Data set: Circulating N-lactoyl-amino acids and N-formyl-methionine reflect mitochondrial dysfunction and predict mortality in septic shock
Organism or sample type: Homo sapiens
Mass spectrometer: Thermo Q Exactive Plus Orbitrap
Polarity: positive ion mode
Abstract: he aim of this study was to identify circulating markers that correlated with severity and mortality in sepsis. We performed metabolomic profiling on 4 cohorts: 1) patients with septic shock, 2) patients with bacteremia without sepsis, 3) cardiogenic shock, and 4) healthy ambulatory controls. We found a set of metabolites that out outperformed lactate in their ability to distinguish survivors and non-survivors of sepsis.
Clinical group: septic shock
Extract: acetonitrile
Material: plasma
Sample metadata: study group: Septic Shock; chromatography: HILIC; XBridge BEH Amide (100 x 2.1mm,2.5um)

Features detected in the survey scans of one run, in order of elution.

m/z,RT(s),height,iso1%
170.033,318,2.5e5,-
136.022,318,1.9e5,-
236.149,318,1.5e5,-
94.032,318,1.1e5,-
114.091,319,1.1e6,-
173.056,319,7.2e5,-
346.222,319,7.2e5,-
217.068,319,6.0e5,-
228.098,319,6.0e5,-
295.129,319,5.6e5,-
388.074,319,3.4e5,-
309.102,319,3.3e5,-
275.081,319,2.4e5,-
220.064,319,2.2e5,-
432.064,319,2.1e5,-
356.120,319,2.0e5,-
333.202,319,1.8e5,-
194.103,319,1.8e5,-
327.116,320,1.3e6,-
161.092,320,8.9e5,-
88.076,320,7.8e5,-
184.058,320,7.5e5,-
216.098,320,6.9e5,-
306.155,320,3.7e5,-
148.043,320,3.4e5,-
218.114,320,3.3e5,-
200.053,320,3.0e5,-
137.071,320,2.5e5,-
213.000,320,2.1e5,-
247.129,320,1.6e5,-
275.074,320,1.1e5,-
382.171,320,1.1e5,-
178.119,320,9.9e4,-
277.090,321,1.8e6,-
531.182,321,7.7e5,-
432.180,321,6.4e5,-
279.048,321,6.0e5,-
103.039,321,5.2e5,-
159.076,321,3.9e5,-
103.037,321,3.5e5,-
131.082,321,2.8e5,-
161.100,321,1.4e5,-
613.247,322,1.8e6,28
225.047,322,1.3e6,-
166.086,322,8.6e5,-
261.048,322,7.8e5,-
343.090,322,7.6e5,-
143.082,322,6.1e5,-
230.186,322,5.4e5,-
160.108,322,4.3e5,-
657.273,322,3.9e5,-
375.099,322,2.7e5,-
149.023,322,2.1e5,-
444.187,322,1.8e5,-
391.284,322,1.4e5,-
607.176,323,1.6e6,23
181.037,323,1.2e6,-
342.048,323,4.6e5,-
203.139,323,3.8e5,-
264.928,323,3.1e5,-
364.061,325,1.1e6,23
689.159,325,6.7e5,-
212.956,325,5.3e5,-
200.068,325,5.2e5,-
386.074,325,4.8e5,-
282.903,325,4.7e5,-
376.788,325,4.7e5,-
365.060,325,4.1e5,-
242.079,325,4.0e5,-
651.203,325,3.4e5,-
198.053,325,3.3e5,-
242.090,325,2.9e5,-
162.899,325,2.4e5,-
286.105,325,1.7e5,-
476.744,325,1.5e5,-
78.956,325,1.3e5,-
256.300,325,1.3e5,-
218.943,326,1.7e6,-
851.011,326,1.5e6,-
136.934,326,1.4e6,-
256.982,326,1.1e6,-
797.060,326,9.2e5,-
244.948,326,8.9e5,-
182.058,326,7.7e5,-
166.951,326,5.2e5,-
274.910,326,5.0e5,-
136.932,326,5.0e5,-
263.003,326,4.7e5,-
743.109,326,3.6e5,-
248.993,326,3.6e5,-
158.022,326,2.6e5,-
356.855,326,2.5e5,-
169.961,326,2.4e5,-
220.942,326,2.3e5,-
280.114,326,2.2e5,-
138.947,326,1.9e5,-
414.762,326,1.6e5,-
246.946,326,1.5e5,-
342.924,326,1.1e5,-
214.954,326,9.2e4,-
330.819,327,1.4e6,-
472.786,327,8.7e5,-
414.897,327,8.1e5,-
630.782,327,7.0e5,-
136.993,327,4.4e5,-
668.737,327,4.3e5,-
428.796,327,4.2e5,-
474.784,327,4.1e5,-
84.911,327,3.3e5,-
114.893,327,2.1e5,-
534.805,327,2.0e5,-
324.949,327,2.0e5,-
610.716,327,2.0e5,-
286.949,327,2.0e5,-
454.833,327,1.8e5,-
258.981,327,1.3e5,-
906.628,327,8.4e4,-
806.985,328,1.5e6,-
808.985,328,6.2e5,-
615.028,328,4.4e5,-
804.671,328,3.3e5,-
766.713,328,3.3e5,-
736.715,328,3.3e5,-
715.749,328,2.7e5,-
136.924,328,2.7e5,-
572.761,328,2.5e5,-
806.671,328,2.5e5,-
922.755,328,2.4e5,-
814.723,328,2.2e5,-
140.942,328,2.1e5,-
834.691,328,2.0e5,-
514.872,328,2.0e5,-
617.772,328,2.0e5,-
416.895,328,2.0e5,-
390.859,328,1.9e5,-
686.728,328,1.8e5,-
764.737,329,1.8e6,27
568.783,329,1.8e6,16
140.936,329,1.6e6,-
486.838,329,1.2e6,10
862.715,329,1.1e6,25
532.845,329,1.1e6,21
822.779,329,1.0e6,16
318.879,329,7.7e5,-
122.925,329,7.6e5,-
584.815,329,6.5e5,-
960.692,329,6.1e5,23
112.896,329,5.7e5,-
388.861,329,4.8e5,-
716.747,329,4.8e5,62
220.902,329,4.6e5,-
121.923,329,3.8e5,-
920.756,329,3.5e5,-
670.737,329,3.5e5,-
586.813,329,3.4e5,-
608.718,329,3.3e5,-
474.803,329,3.0e5,-
79.990,329,2.9e5,-
687.725,329,2.7e5,-
785.703,329,2.6e5,74
416.856,329,2.2e5,-
706.695,329,2.1e5,-
688.725,329,2.1e5,-
670.758,329,2.0e5,-
866.708,329,1.9e5,-
806.652,329,1.7e5,-
637.739,329,1.7e5,-
308.850,329,1.7e5,-
526.772,329,1.6e5,-
632.802,329,1.5e5,-
762.958,330,1.7e6,-
530.827,330,1.6e6,10
628.803,330,1.6e6,15
207.977,330,1.3e6,-
434.867,330,1.0e6,-
330.059,330,9.9e5,-
630.823,330,9.9e5,13
274.092,330,7.9e5,-
194.905,330,6.8e5,-
860.935,330,6.8e5,-
77.927,330,6.6e5,-
512.875,330,5.0e5,-
294.880,330,4.7e5,-
432.851,330,4.6e5,-
376.825,330,3.7e5,-
618.770,330,3.3e5,-
728.801,330,3.1e5,-
138.933,330,3.0e5,-
638.738,330,2.8e5,-
735.718,330,2.7e5,-
434.849,330,2.6e5,-
826.776,330,2.6e5,-
514.832,330,2.5e5,-
320.877,330,2.3e5,-
109.917,330,2.3e5,-
624.749,330,2.1e5,-
236.903,330,2.0e5,-
83.222,330,1.8e5,-
612.809,330,1.7e5,-
534.824,330,1.3e5,-
333.099,330,1.2e5,-
361.921,332,1.8e6,-
268.952,332,1.7e6,-
562.883,332,1.2e6,-
167.974,332,8.5e5,-
756.839,332,5.3e5,-
459.898,332,4.6e5,-
698.796,332,4.4e5,-
600.819,332,4.1e5,-
557.875,332,4.1e5,-
363.917,332,3.9e5,-
796.774,332,3.7e5,-
854.815,332,3.2e5,-
180.966,332,2.8e5,-
662.861,332,2.3e5,-
657.852,332,2.1e5,-
572.781,332,1.8e5,-
662.817,332,1.7e5,-
588.751,332,1.5e5,-
633.787,332,1.4e5,-
315.879,332,1.3e5,-
322.920,333,1.7e6,-
136.945,333,1.7e6,-
90.055,333,1.6e6,-
263.944,333,1.3e6,-
396.967,333,1.1e6,-
404.866,333,1.1e6,-
224.943,333,1.0e6,-
298.990,333,9.7e5,-
167.965,333,8.8e5,-
464.906,333,8.1e5,-
592.921,333,7.0e5,-
406.864,333,5.1e5,-
502.843,333,4.8e5,-
692.898,333,4.7e5,-
366.911,333,4.5e5,-
324.918,333,4.4e5,-
562.863,333,4.2e5,-
306.889,333,4.2e5,-
494.944,333,4.1e5,-
136.950,333,4.1e5,-
473.995,333,3.5e5,-
655.852,333,3.4e5,-
136.928,333,2.9e5,-
464.887,333,2.8e5,-
92.062,333,2.8e5,-
368.927,333,2.7e5,-
639.912,333,2.6e5,-
687.887,333,2.5e5,-
140.918,333,1.8e5,-
406.845,333,1.7e5,-
466.904,333,1.7e5,-
634.783,333,1.6e5,-
136.071,333,1.6e5,-
86.909,333,1.3e5,-
207.989,334,1.4e6,-
441.958,334,1.4e6,-
620.955,334,1.2e6,-
380.975,334,1.2e6,-
367.150,334,1.1e6,23
305.063,334,1.1e6,-
177.879,334,9.3e5,-
539.935,334,9.1e5,-
718.932,334,8.8e5,-
343.019,334,8.5e5,-
524.977,334,7.9e5,-
405.106,334,6.7e5,-
637.912,334,6.5e5,-
276.850,334,6.4e5,-
176.869,334,6.2e5,-
376.018,334,6.0e5,-
308.984,334,5.9e5,-
478.952,334,5.9e5,-
532.806,334,4.6e5,-
443.956,334,4.5e5,-
735.888,334,4.2e5,-
541.933,334,4.1e5,-
443.062,334,3.6e5,-
768.716,334,3.6e5,-
376.807,334,3.4e5,-
377.087,334,3.3e5,-
152.022,334,3.2e5,-
98.926,334,2.7e5,-
176.865,334,2.4e5,-
138.934,334,2.4e5,-
301.971,334,2.3e5,-
293.885,334,1.9e5,-
279.111,335,1.5e6,-
136.947,335,1.4e6,-
365.088,335,8.6e5,-
284.134,335,7.7e5,-
193.038,335,7.7e5,-
156.042,335,7.6e5,-
279.051,335,7.5e5,-
136.949,335,5.6e5,-
336.853,335,3.1e5,-
281.109,335,1.6e5,-
178.865,335,1.2e5,-
241.095,336,1.9e6,-
203.139,336,1.7e6,12
351.069,336,1.5e6,17
374.809,336,1.0e6,-
233.968,336,7.2e5,-
176.882,336,4.6e5,-
570.762,336,4.4e5,-
632.782,336,3.3e5,-
430.794,336,1.9e5,-
534.786,336,1.8e5,-
572.741,336,1.6e5,-
434.830,336,1.5e5,-
196.012,336,1.5e5,-
138.920,337,9.3e5,-
405.079,337,6.4e5,-
118.061,337,4.3e5,-
412.764,337,4.3e5,-
115.029,337,4.1e5,-
316.786,337,4.1e5,-
474.765,337,3.5e5,-
309.986,337,3.4e5,-
309.100,337,2.9e5,-
632.760,337,2.7e5,-
242.967,337,2.4e5,-
212.009,337,2.4e5,-
77.073,337,2.2e5,-
414.763,337,1.9e5,-
670.716,337,1.8e5,-
461.242,337,1.4e5,-
111.055,337,1.2e5,-
574.720,337,9.6e4,-
203.087,338,1.4e6,-
208.119,338,1.0e6,-
298.045,338,6.7e5,-
142.993,338,4.8e5,-
396.023,338,3.0e5,-
278.830,338,2.8e5,-
210.122,338,2.8e5,-
272.977,338,2.4e5,-
378.786,338,2.2e5,-
338.832,338,1.8e5,-
370.754,338,1.7e5,-
323.989,338,1.4e5,-
391.284,338,1.3e5,-
205.086,338,1.2e5,-
195.977,340,1.2e6,-
314.787,340,9.9e5,-
232.842,340,9.3e5,-
246.237,340,8.4e5,-
276.832,340,8.0e5,-
261.048,340,6.8e5,-
332.274,340,5.0e5,-
237.181,340,4.8e5,-
178.951,340,4.4e5,-
175.108,340,3.8e5,-
229.118,340,3.5e5,-
234.840,340,3.1e5,-
223.092,340,2.5e5,-
414.744,340,2.4e5,-
554.191,340,2.2e5,-
576.700,340,1.9e5,-
146.081,340,1.5e5,-
478.742,340,1.4e5,-
116.071,340,1.3e5,-
514.699,340,1.1e5,-
267.074,340,1.1e5,-
104.071,340,7.7e4,-
170.163,341,1.8e6,-
102.055,341,7.2e5,-
355.012,341,6.7e5,-
172.166,341,6.4e5,-
376.788,341,5.6e5,-
74.060,341,3.5e5,-
152.141,341,3.2e5,-
476.744,341,2.8e5,-
286.033,341,2.6e5,-
638.700,341,1.8e5,-
74.097,341,1.3e5,-
416.741,341,1.3e5,-
153.066,341,1.1e5,-
76.098,341,8.5e4,-
406.234,342,1.5e6,-
83.060,342,6.5e5,-
124.087,342,5.7e5,-
163.110,342,4.7e5,-
103.039,342,3.1e5,-
178.086,342,2.5e5,-
118.086,342,2.1e5,-
204.123,342,1.5e5,-
274.910,343,6.4e5,-
230.030,343,6.2e5,-
330.139,343,5.3e5,-
173.030,344,1.8e6,-
192.074,344,1.7e6,-
182.058,344,1.7e6,-
351.069,344,1.2e6,-
204.968,344,1.2e6,-
335.095,344,1.2e6,-
164.029,344,1.1e6,-
464.953,344,9.2e5,-
122.964,344,7.8e5,-
137.984,344,7.0e5,-
